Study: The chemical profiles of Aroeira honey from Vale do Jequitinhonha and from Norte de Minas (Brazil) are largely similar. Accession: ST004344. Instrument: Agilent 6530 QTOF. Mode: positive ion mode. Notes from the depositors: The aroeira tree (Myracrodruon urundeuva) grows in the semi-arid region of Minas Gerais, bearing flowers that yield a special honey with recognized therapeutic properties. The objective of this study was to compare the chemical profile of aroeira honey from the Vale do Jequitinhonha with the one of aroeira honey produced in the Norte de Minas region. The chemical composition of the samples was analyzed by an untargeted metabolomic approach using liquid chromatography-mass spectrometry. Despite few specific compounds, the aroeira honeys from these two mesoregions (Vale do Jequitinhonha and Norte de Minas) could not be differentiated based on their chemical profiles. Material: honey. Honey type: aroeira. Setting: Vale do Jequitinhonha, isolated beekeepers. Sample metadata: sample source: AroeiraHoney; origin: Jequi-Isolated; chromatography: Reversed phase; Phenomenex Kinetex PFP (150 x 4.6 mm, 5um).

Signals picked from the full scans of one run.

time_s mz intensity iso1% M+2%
192 124.039 3.0e3 - -
192 112.954 1.6e3 - -
193 152.985 1.8e3 - -
193 143.017 1.2e3 - -
194 246.132 1.4e3 - -
194 205.064 1.2e3 - -
194 305.122 1.0e3 - -
194 263.235 9.7e2 - -
194 142.904 9.2e2 - -
194 114.065 8.9e2 - -
194 113.963 3.4e3 - -
194 162.076 2.1e3 - -
194 254.993 1.3e3 - -
194 286.090 9.2e2 - -
195 149.063 1.8e3 - -
195 122.966 1.6e3 - -
195 109.945 1.5e3 - -
195 298.104 1.2e3 - -
195 315.156 2.0e3 - -
195 122.097 1.8e3 - -
195 279.159 1.7e3 - -
195 167.034 1.4e3 - -
195 179.069 1.2e3 - -
195 273.184 1.2e3 - -
195 359.095 1.1e3 - -
195 216.980 1.1e3 - -
195 257.249 9.8e2 - -
196 393.298 2.7e3 - -
196 189.011 1.2e3 - -
196 419.316 1.1e3 - -
196 142.994 9.5e2 - -
196 106.972 8.8e2 - -
196 273.107 9.8e2 - -
197 135.081 1.1e3 - -
197 943.991 1.1e3 - -
197 407.119 1.7e3 - -
198 497.149 1.3e3 - -
198 393.099 1.3e3 - -
198 250.086 1.1e3 - -
198 137.963 1.0e3 - -
198 329.083 2.1e3 - -
198 275.075 1.2e3 - -
199 239.018 1.1e3 - -
199 317.090 9.8e2 - -
199 392.288 9.6e2 - -
199 274.137 9.2e2 - -
199 207.031 9.0e2 - -
199 261.095 2.4e3 - -
199 219.047 2.1e3 - -
199 259.079 1.9e3 - -
200 166.959 1.5e3 - -
200 234.143 1.4e3 - -
200 142.085 2.2e3 - -
200 441.298 1.6e3 - -
200 233.136 9.6e2 - -
200 162.113 9.3e2 - -
201 217.065 1.2e3 - -
201 241.026 1.0e3 - -
201 154.971 9.0e2 - -
201 187.060 1.1e3 - -
201 205.070 1.0e3 - -
202 286.090 1.6e3 - -
202 271.262 1.1e3 - -
202 145.007 1.1e3 - -
202 129.070 9.1e2 - -
202 424.181 2.4e3 - -
202 398.203 2.4e3 - -
202 130.086 2.1e3 - -
202 200.127 1.3e3 - -
202 506.188 1.2e3 - -
202 169.008 1.1e3 - -
202 143.020 1.1e3 - -
202 349.106 1.0e3 - -
202 140.108 9.9e2 - -
203 192.066 3.0e3 - -
203 303.068 2.9e3 - -
203 140.958 1.9e3 - -
203 107.051 1.8e3 - -
203 274.133 1.8e3 - -
203 317.121 1.8e3 - -
203 451.143 1.6e3 - -
203 509.149 1.5e3 - -
203 330.054 1.5e3 37 -
203 210.075 1.4e3 - -
203 421.129 1.4e3 - -
203 555.151 1.3e3 - -
203 180.974 1.3e3 - -
203 382.147 1.3e3 - -
203 234.089 1.2e3 - -
203 164.071 1.2e3 - -
203 290.158 1.1e3 - -
203 105.035 1.1e3 - -
203 305.081 9.5e2 - -
203 159.070 9.3e2 - -
203 144.066 8.9e2 - -
203 296.074 3.5e3 - -
203 405.130 3.0e3 - -
203 312.116 2.4e3 - -
203 331.099 2.4e3 - -
203 142.049 2.2e3 - -
